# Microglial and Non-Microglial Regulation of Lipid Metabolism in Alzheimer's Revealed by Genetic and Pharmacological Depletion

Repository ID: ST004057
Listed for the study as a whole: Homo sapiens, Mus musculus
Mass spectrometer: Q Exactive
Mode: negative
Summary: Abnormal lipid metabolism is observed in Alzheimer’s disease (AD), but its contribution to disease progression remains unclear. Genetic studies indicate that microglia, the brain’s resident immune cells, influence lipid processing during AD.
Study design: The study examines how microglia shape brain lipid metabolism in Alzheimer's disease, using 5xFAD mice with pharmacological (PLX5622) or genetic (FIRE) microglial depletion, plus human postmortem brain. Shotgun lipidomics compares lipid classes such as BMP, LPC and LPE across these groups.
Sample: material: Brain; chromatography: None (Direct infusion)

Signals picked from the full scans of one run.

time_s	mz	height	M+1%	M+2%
86	587.810	4.4e2	56	-
86	587.765	4.2e2	-	-
87	587.878	1.6e2	-	-
88	588.249	1.7e2	-	-
89	587.226	2.2e2	-	-
89	588.239	2.0e2	-	-
89	588.267	2.8e2	-	-
89	588.277	2.0e2	-	-
89	587.247	1.7e2	-	-
90	587.279	1.6e2	-	-
97	509.953	4.4e4	-	-
98	807.675	4.2e4	-	-
98	537.265	3.0e4	-	-
98	873.593	3.3e4	-	-
99	904.594	4.4e4	-	-
99	848.516	3.8e4	-	-
99	960.931	4.4e4	-	-
99	659.943	4.3e4	-	-
100	804.933	4.2e4	-	-
100	906.593	4.0e4	-	-
100	820.639	4.0e4	-	-
100	873.637	4.0e4	-	-
100	604.947	4.1e4	-	-
100	739.483	3.7e4	-	-
100	819.609	2.7e4	-	-
101	806.499	4.3e4	-	-
101	822.478	3.4e4	-	-
102	874.604	4.4e4	-	-
102	786.847	3.6e4	-	-
102	782.602	3.1e4	-	-
102	824.472	3.1e4	-	-
103	802.492	2.9e4	-	-
103	873.520	3.3e4	-	-
104	796.464	3.8e4	-	-
105	842.929	3.8e4	-	-
105	680.572	3.4e4	-	-
105	847.502	4.4e4	-	-
105	746.408	4.0e4	-	-
105	761.486	3.7e4	-	-
105	920.588	2.8e4	-	-
106	590.497	4.2e4	-	-
106	895.577	4.1e4	-	-
106	821.465	3.4e4	-	-
106	874.649	3.6e4	-	-
106	739.483	3.5e4	-	-
107	867.657	3.0e4	-	-
107	911.462	2.9e4	-	-
108	641.524	3.7e4	-	-
108	859.658	3.3e4	-	-
108	823.540	3.0e4	-	-
108	824.472	2.9e4	-	-
109	735.470	4.2e4	-	-
109	834.575	4.2e4	-	-
109	919.595	3.9e4	-	-
109	805.471	3.8e4	-	-
109	654.556	3.7e4	-	-
109	656.572	3.7e4	-	-
109	879.522	3.3e4	-	-
109	629.373	3.1e4	-	-
109	791.596	2.8e4	-	-
109	821.466	2.7e4	-	-
110	870.925	4.3e4	-	-
110	604.476	3.8e4	-	-
110	851.517	3.4e4	-	-
110	714.504	3.0e4	-	-
110	780.582	2.9e4	-	-
110	893.617	3.0e4	-	-
111	532.296	4.4e4	-	-
111	802.493	4.1e4	-	-
111	947.581	4.1e4	-	-
111	760.483	3.9e4	-	-
111	820.639	3.8e4	-	-
111	807.674	3.4e4	-	-
111	591.400	3.3e4	-	-
113	680.572	3.8e4	-	-
113	858.550	3.0e4	-	-
113	794.493	3.9e4	-	-
113	848.560	3.7e4	-	-
113	873.637	3.5e4	-	-
114	620.942	3.6e4	-	-
115	910.934	2.9e4	-	-
115	916.650	2.7e4	-	-
115	908.920	2.7e4	-	-
116	823.540	4.1e4	-	-
116	844.484	3.4e4	-	-
116	902.635	3.1e4	-	-
117	849.593	4.0e4	-	-
117	590.497	3.6e4	-	-
117	753.559	3.3e4	-	-
117	852.638	3.3e4	-	-
117	754.548	4.1e4	-	-
117	807.569	4.0e4	-	-
117	917.510	3.8e4	-	-
117	859.658	3.4e4	-	-
117	947.580	3.1e4	-	-
117	820.602	2.8e4	-	-
118	795.593	4.2e4	-	-
118	889.667	3.9e4	-	-
118	903.520	3.7e4	-	-
118	631.541	2.9e4	-	-
118	895.577	3.7e4	-	-
118	629.373	3.3e4	-	-
118	874.604	3.0e4	-	-
119	852.524	3.3e4	-	-
119	688.946	3.2e4	-	-
119	890.680	4.3e4	-	-
119	802.493	4.1e4	-	-
119	921.925	3.3e4	-	-
120	904.927	4.4e4	-	-
120	866.515	4.3e4	-	-
120	581.431	3.1e4	-	-
121	821.465	3.9e4	-	-
121	758.566	2.9e4	-	-
121	875.653	2.7e4	-	-
121	904.555	3.6e4	-	-
121	680.572	3.5e4	-	-
121	746.408	3.4e4	-	-
122	620.942	4.1e4	-	-
122	864.612	4.0e4	-	-
122	747.432	3.8e4	-	-
122	780.407	3.7e4	-	-
122	904.594	3.1e4	-	-
123	876.482	4.4e4	-	-
123	760.482	4.3e4	-	-
123	819.571	4.3e4	-	-
123	855.520	4.0e4	-	-
123	818.579	4.0e4	-	-
123	902.635	4.0e4	-	-
123	844.484	3.9e4	-	-
123	634.504	3.5e4	-	-
123	848.564	3.1e4	-	-
124	650.400	3.4e4	-	-
125	845.543	4.4e4	-	-
125	861.545	2.8e4	-	-
126	775.931	3.9e4	-	-
126	558.403	3.8e4	-	-
126	656.572	3.5e4	-	-
126	879.522	3.6e4	-	-
127	531.302	4.1e4	-	-
127	849.572	3.8e4	-	-
127	820.602	3.7e4	-	-
127	814.514	3.6e4	-	-
127	576.951	3.6e4	-	-
127	676.945	3.4e4	-	-
127	807.675	3.4e4	-	-
127	893.617	3.6e4	-	-
127	776.495	3.2e4	-	-
127	802.493	3.1e4	-	-
127	849.593	3.1e4	-	-
127	830.624	3.1e4	-	-
127	831.485	2.7e4	-	-
128	770.566	4.4e4	-	-
128	619.285	3.9e4	-	-
128	834.576	3.0e4	-	-
128	715.563	3.7e4	-	-
132	760.945	3.4e4	-	-
133	752.942	3.0e4	-	-
133	638.949	2.8e4	-	-
133	597.426	2.0e4	-	-
133	560.400	3.9e4	-	-
133	546.311	2.8e4	-	-
133	958.916	2.7e4	-	-
133	507.321	2.2e4	-	-
134	918.925	4.2e4	-	-
134	910.934	4.0e4	-	-
134	955.926	3.5e4	-	-
134	656.572	3.1e4	-	-
134	888.932	3.0e4	-	-
134	654.556	2.5e4	-	-
134	788.940	3.9e4	-	-
134	987.915	3.8e4	-	-
134	542.372	3.5e4	-	-
134	887.844	3.4e4	-	-
134	908.920	2.8e4	-	-
134	586.957	2.1e4	-	-
134	567.443	1.9e4	-	-
134	751.582	1.8e4	-	-
135	509.373	3.9e4	-	-
135	925.921	2.4e4	-	-
135	755.941	2.1e4	-	-
136	941.800	3.4e4	76	-
136	726.942	2.8e4	-	-
137	735.551	2.9e4	-	-
137	844.484	4.3e4	-	-
137	675.938	4.3e4	-	-
138	879.497	4.0e4	-	-
138	919.596	3.1e4	-	-
138	900.482	3.1e4	-	-
138	838.536	4.1e4	-	-
138	688.946	4.0e4	-	-
138	775.931	3.4e4	-	-
139	739.482	4.2e4	-	-
139	611.092	3.6e4	-	-
139	807.569	3.6e4	-	-
139	893.617	3.5e4	-	-
139	936.915	4.2e4	-	-
139	866.500	3.2e4	-	-
140	628.380	4.1e4	-	-
140	908.921	4.0e4	-	-
140	807.675	4.0e4	-	-
140	772.580	4.0e4	-	-
140	538.956	3.8e4	-	-
140	902.635	3.6e4	-	-
140	754.512	3.6e4	-	-
140	820.537	3.1e4	-	-
140	953.835	4.5e4	-	-
140	833.518	4.4e4	-	-
140	819.571	3.5e4	-	-
140	532.295	3.2e4	-	-
140	746.408	3.1e4	-	-
141	870.618	4.5e4	-	-
141	850.567	4.4e4	-	-
141	726.942	3.3e4	-	-
141	685.588	2.8e4	-	-
141	526.954	4.3e4	-	-
141	780.408	4.0e4	-	-
142	833.502	3.0e4	-	-
143	753.559	4.0e4	-	-
144	893.617	3.2e4	-	-
144	759.936	2.9e4	-	-
145	659.517	4.4e4	-	-
145	821.465	4.4e4	-	-
145	702.541	3.7e4	-	-
145	732.551	2.8e4	-	-
146	923.608	4.4e4	-	-
146	845.542	4.2e4	-	-
146	591.399	3.5e4	-	-
146	847.502	3.3e4	-	-
146	926.516	3.1e4	-	-
146	820.601	3.1e4	-	-
147	818.579	4.4e4	-	-
147	849.593	4.0e4	-	-
147	504.954	3.9e4	-	-
147	832.540	3.8e4	-	-
147	876.483	3.7e4	-	-
147	814.719	3.7e4	-	-
147	709.940	3.4e4	-	-
147	852.934	3.9e4	-	-
147	889.668	3.6e4	-	-
147	620.942	3.5e4	-	-
147	838.520	3.4e4	-	-
147	641.524	3.3e4	-	-
148	900.482	3.4e4	-	-
148	506.322	3.6e4	-	-
150	783.529	4.0e4	-	-
150	628.379	3.5e4	-	-
150	873.638	3.0e4	-	-
150	886.441	3.2e4	-	-
150	903.520	2.8e4	-	-
150	802.493	2.8e4	-	-
151	838.536	4.0e4	-	-
151	741.500	3.7e4	-	-
151	809.562	4.3e4	-	-
151	958.917	4.1e4	-	-
151	746.408	3.6e4	-	-
152	809.588	4.5e4	-	-
152	833.502	3.7e4	-	-
152	821.466	2.9e4	-	-
152	876.482	4.3e4	-	-
152	638.949	4.2e4	-	-
152	904.650	3.4e4	-	-
152	768.953	3.4e4	-	-
153	725.935	3.9e4	-	-
153	760.945	3.9e4	-	-
154	888.932	4.2e4	-	-
154	656.572	3.7e4	-	-
155	877.669	4.4e4	-	-
155	832.541	3.7e4	-	-
155	847.502	3.6e4	-	-
155	567.443	4.0e4	-	-
156	558.330	3.7e4	-	-
156	758.566	3.6e4	-	-
156	824.351	2.6e4	-	-
156	726.942	4.1e4	-	-
156	776.477	4.0e4	-	-
156	820.538	3.8e4	-	-
156	889.667	3.7e4	-	-
156	785.486	3.7e4	-	-
156	770.566	3.2e4	-	-
157	689.482	4.2e4	-	-
157	886.441	4.0e4	-	-
157	921.846	3.5e4	-	-
157	739.483	3.4e4	-	-
158	781.512	4.1e4	-	-
158	806.499	3.7e4	-	-
158	834.575	3.7e4	-	-
158	506.322	3.5e4	-	-
158	604.476	3.2e4	-	-
158	855.520	4.0e4	-	-
158	917.510	3.2e4	-	-
159	545.318	3.9e4	-	-
159	781.555	3.7e4	-	-
159	845.606	3.7e4	-	-
159	753.559	3.4e4	-	-
159	903.520	3.0e4	-	-
159	875.924	4.1e4	-	-
159	874.603	2.9e4	-	-
160	898.505	4.3e4	-	-
160	944.506	3.5e4	-	-
160	923.609	3.4e4	-	-
160	860.553	3.8e4	-	-
160	740.423	3.7e4	-	-
160	533.234	2.8e4	-	-
161	847.502	3.1e4	-	-
161	818.578	2.8e4	-	-
162	809.561	3.8e4	-	-
162	908.920	3.4e4	-	-
162	735.470	3.2e4	-	-
162	900.482	3.0e4	-	-
162	576.951	3.9e4	-	-
162	807.675	3.9e4	-	-
162	751.425	3.9e4	-	-
162	730.562	3.7e4	-	-
162	910.549	3.5e4	-	-
163	627.528	2.5e4	-	-
163	560.400	3.8e4	-	-
163	661.543	2.1e4	-	-
164	911.464	2.1e4	-	-
165	786.927	3.8e4	-	-
165	523.228	3.3e4	-	-
165	507.197	2.4e4	-	-
165	659.546	2.2e4	-	-
165	921.845	4.1e4	-	-
165	586.957	4.0e4	-	-
165	788.939	3.9e4	-	-
165	918.925	3.8e4	-	-
165	775.931	3.7e4	-	-
165	887.844	3.3e4	-	-
165	652.949	3.3e4	-	-
165	738.943	3.3e4	-	-
165	821.932	3.2e4	-	-
165	834.945	3.0e4	-	-
165	858.923	2.9e4	-	-
165	826.348	2.9e4	-	-
165	597.426	2.8e4	-	-
165	602.460	2.7e4	-	-
165	509.213	2.5e4	-	-
165	570.946	2.4e4	-	-
166	760.944	4.3e4	-	-
166	626.525	4.3e4	-	-
166	958.916	3.7e4	-	-
166	969.943	3.4e4	-	-
166	710.947	3.0e4	-	-
166	521.213	2.5e4	-	-
166	654.556	2.1e4	-	-
167	886.441	4.0e4	-	-
167	626.948	3.6e4	-	-
167	836.923	2.9e4	-	-
167	902.949	2.7e4	-	-
167	794.946	2.5e4	-	-
167	953.835	4.3e4	-	-
168	768.953	3.8e4	-	-
169	825.928	4.5e4	-	-
169	709.940	4.2e4	-	-
169	807.674	3.8e4	-	-
169	856.497	3.6e4	-	-
170	806.499	4.4e4	-	-
170	532.296	4.1e4	-	-
170	833.502	3.9e4	-	-
170	870.618	2.8e4	-	-
170	849.593	3.6e4	-	-
171	702.540	3.2e4	-	-
172	641.524	4.4e4	-	-
172	877.668	4.3e4	-	-
172	685.587	4.1e4	-	-
172	576.951	4.0e4	-	-
172	800.561	3.9e4	-	-
172	876.482	3.8e4	-	-
172	900.482	2.8e4	-	-
172	834.575	4.2e4	-	-
172	845.606	4.1e4	-	-
172	730.562	4.0e4	-	-
172	753.558	3.9e4	-	-
172	590.497	3.7e4	-	-
172	879.497	3.5e4	-	-
172	889.668	3.3e4	-	-
172	893.617	2.8e4	-	-
173	655.504	3.6e4	-	-
173	861.545	3.1e4	-	-
173	659.517	4.3e4	-	-
173	558.330	4.3e4	-	-
173	746.557	3.8e4	-	-
173	866.499	3.7e4	-	-
174	833.517	4.1e4	-	-
174	718.527	4.0e4	-	-
174	820.602	4.0e4	-	-
174	684.471	2.6e4	-	-
174	810.940	3.0e4	-	-
175	910.548	4.4e4	-	-
175	576.951	4.3e4	-	-
175	780.408	3.3e4	-	-
175	770.565	2.7e4	-	-
175	923.608	3.9e4	-	-
175	833.502	2.9e4	-	-
177	958.916	4.1e4	-	-
177	752.942	3.6e4	-	-
177	523.228	2.8e4	-	-
178	918.925	3.1e4	-	-
178	532.296	3.9e4	-	-
178	910.934	3.8e4	-	-
